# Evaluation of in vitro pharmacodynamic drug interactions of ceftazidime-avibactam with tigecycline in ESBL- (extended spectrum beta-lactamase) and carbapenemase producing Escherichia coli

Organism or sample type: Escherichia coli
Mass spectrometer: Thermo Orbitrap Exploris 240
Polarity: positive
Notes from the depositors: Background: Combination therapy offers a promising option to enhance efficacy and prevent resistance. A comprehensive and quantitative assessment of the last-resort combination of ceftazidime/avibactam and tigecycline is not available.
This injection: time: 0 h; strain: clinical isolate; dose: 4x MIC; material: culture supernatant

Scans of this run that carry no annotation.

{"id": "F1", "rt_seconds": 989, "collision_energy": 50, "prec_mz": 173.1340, "ions": [[70.065, 999], [84.081, 927], [95.662, 175], [128.122, 205], [129.211, 210]]}

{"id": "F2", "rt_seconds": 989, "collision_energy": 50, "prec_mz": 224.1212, "ions": [[84.081, 999], [91.054, 340], [110.071, 601], [136.076, 446]]}

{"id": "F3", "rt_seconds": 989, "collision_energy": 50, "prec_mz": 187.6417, "ions": [[70.065, 249], [72.081, 294], [84.081, 999], [118.066, 110]]}

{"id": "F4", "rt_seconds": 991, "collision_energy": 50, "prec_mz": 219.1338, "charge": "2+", "ions": [[50.850, 114], [52.299, 110], [56.049, 153], [60.044, 566], [72.081, 506], [74.060, 999], [75.394, 136], [83.206, 102], [84.081, 535], [86.096, 607], [120.081, 87], [132.102, 151], [228.406, 229], [228.432, 106], [303.908, 105], [388.500, 112]]}

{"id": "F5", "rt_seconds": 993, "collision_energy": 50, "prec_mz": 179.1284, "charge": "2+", "ions": [[52.336, 97], [72.081, 134], [72.197, 94], [84.081, 999], [87.036, 89], [91.611, 90], [124.942, 103], [129.103, 116], [130.086, 98], [147.113, 102], [228.402, 389], [228.434, 347], [343.212, 102]]}

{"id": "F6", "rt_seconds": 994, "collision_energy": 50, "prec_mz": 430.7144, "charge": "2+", "ions": [[122.536, 85], [130.085, 82], [148.895, 87], [148.911, 76], [165.879, 75], [228.417, 999], [331.175, 76], [491.469, 88]]}

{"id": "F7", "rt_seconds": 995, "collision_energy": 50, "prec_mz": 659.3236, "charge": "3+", "ions": [[154.945, 270], [217.837, 371], [228.428, 999], [269.437, 284], [307.940, 260], [412.179, 323], [651.554, 308], [911.451, 864], [931.997, 380]]}

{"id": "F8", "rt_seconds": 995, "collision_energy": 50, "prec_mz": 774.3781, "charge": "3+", "ions": [[187.107, 326], [228.419, 999], [281.683, 269], [752.712, 463], [753.048, 608], [1045.701, 285], [1096.434, 318]]}

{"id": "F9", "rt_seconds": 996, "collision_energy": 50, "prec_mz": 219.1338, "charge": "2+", "ions": [[52.297, 121], [55.065, 117], [56.049, 162], [57.202, 107], [57.215, 116], [60.044, 740], [70.066, 110], [72.081, 523], [74.060, 999], [84.081, 320], [86.096, 813], [103.106, 104], [132.102, 220], [135.067, 125], [182.438, 132], [228.420, 313], [326.272, 109]]}

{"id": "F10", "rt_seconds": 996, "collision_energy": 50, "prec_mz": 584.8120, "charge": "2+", "ions": [[132.666, 358], [138.546, 395], [193.555, 329], [228.398, 647], [228.429, 999]]}

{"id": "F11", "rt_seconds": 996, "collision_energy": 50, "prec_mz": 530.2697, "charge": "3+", "ions": [[197.529, 290], [228.404, 999], [228.460, 512]]}

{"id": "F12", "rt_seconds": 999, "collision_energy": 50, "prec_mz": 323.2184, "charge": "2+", "ions": [[84.081, 999], [91.831, 250], [128.842, 254], [155.480, 242], [228.457, 254], [268.437, 262], [504.094, 247]]}

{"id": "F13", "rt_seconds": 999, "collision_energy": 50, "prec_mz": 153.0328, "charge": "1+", "ions": [[68.017, 112], [70.980, 999], [84.011, 850], [88.990, 675], [102.022, 384], [107.001, 135], [112.006, 705], [125.039, 66], [130.016, 661], [153.033, 91]]}

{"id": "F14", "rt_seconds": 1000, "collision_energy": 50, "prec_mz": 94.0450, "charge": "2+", "ions": [[50.516, 66], [53.018, 32], [59.521, 62], [62.024, 606], [62.524, 73], [71.029, 999], [71.530, 78], [73.532, 248], [74.033, 33], [80.034, 42], [82.014, 54], [82.537, 295], [94.045, 51]]}

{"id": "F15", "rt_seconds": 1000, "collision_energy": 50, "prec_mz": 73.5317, "ions": [[42.398, 57], [44.381, 54], [50.644, 59], [56.049, 999], [56.058, 248], [57.033, 439], [69.802, 55]]}

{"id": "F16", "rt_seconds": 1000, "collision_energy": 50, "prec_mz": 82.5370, "ions": [[42.034, 999], [46.926, 827], [59.319, 770]]}

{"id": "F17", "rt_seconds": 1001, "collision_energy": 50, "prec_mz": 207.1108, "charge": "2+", "ions": [[74.831, 172], [84.044, 422], [84.081, 289], [110.071, 999], [119.745, 178], [130.051, 210], [171.978, 175], [200.260, 169], [228.425, 703], [302.166, 180], [309.805, 149]]}

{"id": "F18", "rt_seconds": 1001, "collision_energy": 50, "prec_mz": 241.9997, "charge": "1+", "ions": [[70.065, 999], [84.081, 535], [86.097, 189], [94.670, 198], [95.411, 170], [228.409, 784]]}

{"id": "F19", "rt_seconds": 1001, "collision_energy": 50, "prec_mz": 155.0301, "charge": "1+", "ions": [[67.998, 413], [84.081, 906], [86.009, 771], [86.097, 999], [94.980, 268], [104.020, 415], [114.004, 419], [118.146, 265], [132.014, 510]]}

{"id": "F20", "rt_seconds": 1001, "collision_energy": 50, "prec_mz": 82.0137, "ions": [[43.881, 800], [46.272, 844], [46.304, 931], [66.626, 999]]}

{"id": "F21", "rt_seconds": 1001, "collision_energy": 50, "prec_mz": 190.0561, "ions": [[51.979, 475], [97.014, 907], [115.024, 803], [143.019, 999], [162.061, 836], [190.056, 831]]}

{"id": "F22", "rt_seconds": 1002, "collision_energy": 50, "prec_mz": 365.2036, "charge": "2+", "ions": [[84.081, 585], [94.118, 162], [94.655, 171], [103.887, 163], [113.300, 155], [127.087, 297], [129.102, 244], [228.404, 999], [228.436, 560], [255.105, 200], [557.859, 174], [575.327, 241]]}

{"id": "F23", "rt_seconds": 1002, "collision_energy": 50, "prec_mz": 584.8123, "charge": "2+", "ions": [[125.686, 429], [165.003, 390], [228.401, 714], [228.431, 994], [584.815, 999], [807.063, 442]]}

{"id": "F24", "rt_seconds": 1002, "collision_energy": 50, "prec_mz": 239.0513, "ions": [[70.065, 478], [84.044, 330], [98.060, 989], [124.025, 358], [152.019, 502], [170.030, 999]]}

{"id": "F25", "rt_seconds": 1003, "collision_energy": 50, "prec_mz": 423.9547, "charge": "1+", "ions": [[57.583, 295], [64.337, 315], [77.878, 318], [171.436, 299], [197.349, 368], [228.405, 999], [228.436, 614], [281.196, 359]]}

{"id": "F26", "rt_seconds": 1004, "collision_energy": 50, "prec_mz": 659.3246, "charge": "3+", "ions": [[204.712, 235], [228.423, 999], [360.451, 212], [465.233, 203], [695.898, 210], [911.948, 454]]}

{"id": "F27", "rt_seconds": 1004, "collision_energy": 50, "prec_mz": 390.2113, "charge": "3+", "ions": [[228.417, 999], [337.223, 134], [384.706, 135], [987.408, 146]]}

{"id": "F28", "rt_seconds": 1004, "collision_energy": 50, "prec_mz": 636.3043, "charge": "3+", "ions": [[228.407, 999], [312.167, 310], [481.326, 325]]}

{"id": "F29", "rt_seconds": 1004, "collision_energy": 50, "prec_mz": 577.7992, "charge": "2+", "ions": [[127.086, 203], [129.102, 406], [166.015, 199], [228.342, 220], [228.387, 242], [228.410, 999], [228.462, 208], [236.986, 218], [727.105, 231]]}

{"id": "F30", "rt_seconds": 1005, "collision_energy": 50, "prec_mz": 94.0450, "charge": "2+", "ions": [[50.516, 58], [53.019, 31], [54.700, 23], [54.924, 24], [59.521, 81], [62.024, 597], [62.524, 55], [67.691, 23], [71.029, 999], [71.530, 120], [73.532, 198], [74.032, 28], [78.510, 23], [80.035, 56], [82.014, 35], [82.537, 190], [94.045, 56], [95.960, 23]]}
